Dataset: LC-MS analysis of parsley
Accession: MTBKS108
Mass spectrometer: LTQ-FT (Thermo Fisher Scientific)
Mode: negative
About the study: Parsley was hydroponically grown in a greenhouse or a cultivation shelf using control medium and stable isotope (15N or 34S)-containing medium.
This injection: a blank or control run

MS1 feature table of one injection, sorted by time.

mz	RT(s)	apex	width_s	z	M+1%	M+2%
480.1738	5273	1.0e3	228	-	-	-
404.2554	5273	1.0e3	44	-	-	-
422.7982	5276	1.0e3	192	-	-	-
368.4985	5279	1.3e3	28	-	-	-
325.1462	5279	1.2e3	17	-	-	-
517.2248	5279	1.1e3	105	-	-	-
389.2364	5279	1.0e3	178	-	-	-
481.9962	5279	8.7e2	50	-	-	-
449.3820	5279	8.1e2	67	-	-	-
854.4881	5282	1.7e3	89	-	-	-
448.5413	5282	1.0e3	225	-	-	-
844.0939	5282	8.2e2	25	-	-	-
357.2466	5284	2.5e3	30	-	-	-
454.2740	5284	1.5e3	47	-	-	-
456.2633	5284	1.2e3	28	-	-	-
327.2539	5284	8.2e2	28	-	-	-
1033.8410	5284	7.0e2	31	-	-	-
443.2420	5287	2.2e3	189	-	-	-
345.4488	5287	1.0e3	14	-	-	-
828.5751	5287	9.3e2	100	-	-	-
325.1270	5287	8.8e2	19	-	-	-
390.2761	5287	8.1e2	50	-	-	-
552.7172	5290	2.3e3	33	-	-	-
789.5812	5290	1.8e3	31	-	-	-
1381.7415	5290	1.6e3	17	-	-	-
271.2279	5290	1.4e3	58	-	-	-
502.4702	5290	1.4e3	28	-	-	-
1265.9850	5290	1.2e3	72	-	-	-
1105.9441	5290	1.1e3	17	-	-	-
368.4769	5290	1.0e3	33	-	-	-
552.6992	5290	1.0e3	11	-	-	-
521.0941	5290	1.0e3	31	-	-	-
425.1679	5290	9.4e2	33	-	-	-
445.2206	5290	9.3e2	64	-	-	-
311.2226	5290	8.7e2	78	-	-	-
563.5429	5290	8.6e2	72	-	-	-
670.7186	5290	7.6e2	67	-	-	-
1381.7676	5293	2.0e3	31	-	-	-
521.2198	5293	1.0e3	111	-	-	-
614.1065	5293	8.4e2	25	-	-	-
375.2935	5296	1.1e3	94	-	-	-
297.2431	5296	8.0e2	33	-	-	-
642.9846	5296	7.4e2	17	-	-	-
502.4755	5298	9.7e2	25	-	-	-
255.1962	5298	7.6e2	39	-	-	-
538.0954	5298	7.5e2	50	-	-	-
690.8698	5298	7.3e2	25	-	-	-
690.8947	5301	2.6e3	25	-	-	-
313.2384	5301	1.8e3	111	-	-	-
789.5934	5301	1.8e3	25	-	-	-
1105.4181	5301	1.8e3	33	-	-	-
368.4808	5301	1.3e3	31	-	-	-
921.1917	5301	1.2e3	39	-	-	-
345.4502	5301	1.0e3	17	-	-	-
325.1307	5301	1.0e3	28	-	-	-
799.5325	5301	8.9e2	39	-	-	-
963.5447	5301	6.9e2	50	-	-	-
552.7109	5304	2.1e3	17	-	-	-
425.1621	5304	9.0e2	25	-	-	-
371.2258	5304	8.5e2	31	-	-	-
519.3392	5304	7.1e2	36	-	-	-
614.1342	5307	2.4e3	39	-	-	-
450.7899	5307	1.1e3	347	-	-	-
257.2123	5307	1.1e3	42	-	-	-
515.8655	5307	8.5e2	56	-	-	-
482.2111	5307	8.4e2	42	-	-	-
375.2569	5307	8.2e2	78	-	-	-
481.3513	5307	8.1e2	75	-	-	-
678.5520	5307	7.5e2	25	-	-	-
454.2739	5309	1.5e3	28	-	-	-
513.2379	5309	8.6e2	19	-	-	-
532.1301	5309	7.5e2	91	-	-	-
744.9522	5312	8.9e2	97	-	-	-
690.9074	5315	2.3e3	42	-	-	-
789.6045	5315	1.8e3	11	-	-	-
502.4848	5315	1.4e3	58	-	-	-
470.2609	5315	1.1e3	72	-	-	-
345.4581	5315	9.6e2	17	-	-	-
368.4880	5315	9.2e2	36	-	-	-
844.0933	5315	7.4e2	17	-	-	-
449.3122	5318	8.9e2	53	-	-	-
311.2227	5318	7.6e2	44	-	-	-
475.2132	5318	7.6e2	217	-	-	-
519.9641	5318	7.2e2	39	-	-	-
789.6118	5321	1.6e3	31	-	-	-
482.3188	5323	7.7e2	39	-	-	-
285.0288	5323	7.3e2	17	-	-	-
255.1966	5326	7.4e2	33	-	-	-
749.4294	5326	7.0e2	25	-	-	-
921.2207	5329	1.1e3	22	-	-	-
399.2515	5329	7.8e2	39	-	-	-
436.2453	5329	6.8e2	55	-	-	-
381.2597	5332	1.1e3	28	-	-	-
341.2515	5332	8.3e2	42	-	-	-
1381.8434	5334	1.8e3	20	-	-	-
345.4722	5334	1.1e3	19	-	-	-
343.2673	5334	9.9e2	25	-	-	-
425.1962	5334	7.0e2	36	-	-	-
1105.4954	5337	2.0e3	33	-	-	-
345.4756	5337	1.0e3	36	-	-	-
747.8727	5337	1.0e3	50	-	-	-
455.2674	5340	9.5e2	33	-	-	-
442.9732	5343	1.7e3	33	-	-	-
502.5102	5343	1.3e3	50	-	-	-
353.2150	5343	1.1e3	88	-	-	-
450.2254	5343	8.5e2	25	-	-	-
552.7570	5346	2.3e3	33	-	-	-
1381.8599	5346	2.1e3	19	-	-	-
461.2343	5346	9.8e2	25	-	-	-
789.6481	5348	1.9e3	36	-	-	-
339.2360	5348	1.6e3	83	-	-	-
921.2521	5348	1.4e3	50	-	-	-
425.2130	5348	1.1e3	53	-	-	-
345.4786	5348	9.1e2	30	-	-	-
390.2759	5348	8.0e2	55	-	-	-
251.0713	5351	1.4e3	39	-	-	-
257.2122	5351	1.2e3	61	-	-	-
394.8160	5351	9.1e2	58	-	-	-
454.2741	5354	1.7e3	42	-	-	-
481.9961	5354	8.7e2	299	-	-	-
513.2376	5357	7.2e2	44	-	-	-
460.6215	5359	7.2e2	17	-	-	-
299.2593	5362	1.3e3	22	-	-	-
370.8688	5362	7.9e2	25	-	-	-
232.9243	5362	7.5e2	101	-	-	-
454.2734	5370	1.3e3	19	-	-	-
837.2220	5370	9.8e2	186	-	-	-
163.8524	5370	6.9e2	19	-	-	-
483.0750	5373	2.3e3	690	-	-	-
448.5416	5373	1.1e3	401	-	-	-
518.2179	5373	9.1e2	59	-	-	-
559.4555	5373	7.7e2	59	-	-	-
127.3314	5373	7.1e2	32	-	-	-
1381.8105	5376	2.1e3	30	-	-	-
435.2419	5376	2.0e3	366	-	-	-
299.2590	5376	1.4e3	133	-	-	-
552.7275	5376	1.2e3	25	-	-	-
516.7298	5376	1.1e3	92	-	-	-
520.8421	5376	9.0e2	51	-	-	-
1105.4509	5379	2.3e3	27	-	-	-
789.6208	5379	2.3e3	38	-	-	-
502.4919	5379	1.6e3	55	-	-	-
519.7148	5379	1.6e3	783	-	-	-
368.4949	5379	1.5e3	11	-	-	-
921.2143	5379	1.5e3	70	-	-	-
345.4628	5379	1.5e3	142	-	-	-
460.6158	5379	1.3e3	30	-	-	-
425.1831	5379	1.2e3	16	-	-	-
325.1436	5379	1.1e3	44	-	-	-
456.2631	5379	1.0e3	84	-	-	-
482.8587	5379	9.2e2	257	-	-	-
430.9640	5379	8.7e2	32	-	-	-
483.1820	5379	7.1e2	27	-	-	-
405.2677	5381	1.7e3	170	-	-	-
517.2239	5381	1.0e3	197	-	-	-
449.3821	5381	9.2e2	58	-	-	-
392.2917	5384	1.3e3	38	-	-	-
251.0714	5384	1.2e3	35	-	-	-
431.2415	5384	1.1e3	114	-	-	-
510.4948	5384	9.7e2	76	-	-	-
944.9401	5384	9.1e2	46	-	-	-
805.5082	5384	7.6e2	65	-	-	-
251.2503	5384	7.1e2	19	-	-	-
422.7974	5386	1.0e3	183	-	-	-
745.5489	5386	1.0e3	89	-	-	-
425.1958	5386	1.0e3	43	-	-	-
341.2518	5386	8.3e2	27	-	-	-
481.5661	5386	8.3e2	46	-	-	-
454.2741	5389	1.8e3	32	-	-	-
371.2256	5389	1.1e3	43	-	-	-
502.5119	5392	1.7e3	13	-	-	-
921.2518	5392	1.4e3	19	-	-	-
611.9559	5392	1.1e3	499	-	-	-
747.8730	5392	9.5e2	78	-	-	-
425.2041	5392	9.2e2	13	-	-	-
520.4668	5394	2.0e3	783	-	-	-
520.3413	5394	2.0e3	791	-	-	-
368.4993	5394	1.3e3	43	-	-	-
325.1473	5394	1.1e3	46	-	-	-
501.0150	5394	8.5e2	43	-	-	-
450.9796	5397	1.1e3	21	-	-	-
670.7185	5397	9.1e2	38	-	-	-
280.9829	5400	9.3e2	29	-	-	-
855.4908	5400	7.4e2	48	-	-	-
518.9651	5402	1.6e3	780	-	-	-
480.8152	5402	1.3e3	431	-	-	-
517.4721	5402	1.2e3	849	-	-	-
516.8528	5402	1.1e3	394	-	-	-
413.2310	5402	1.1e3	30	-	-	-
620.1802	5402	9.3e2	81	-	-	-
563.5433	5402	9.1e2	100	-	-	-
408.2685	5402	8.1e2	109	-	-	-
513.2370	5402	7.3e2	11	-	-	-
1105.4544	5405	2.5e3	19	-	-	-
1381.7936	5405	2.3e3	32	-	-	-
502.4922	5405	1.8e3	48	-	-	-
518.7156	5405	1.5e3	780	-	-	-
394.8168	5405	1.2e3	35	-	-	-
1118.8855	5405	1.0e3	272	-	-	-
450.2251	5405	1.0e3	19	-	-	-
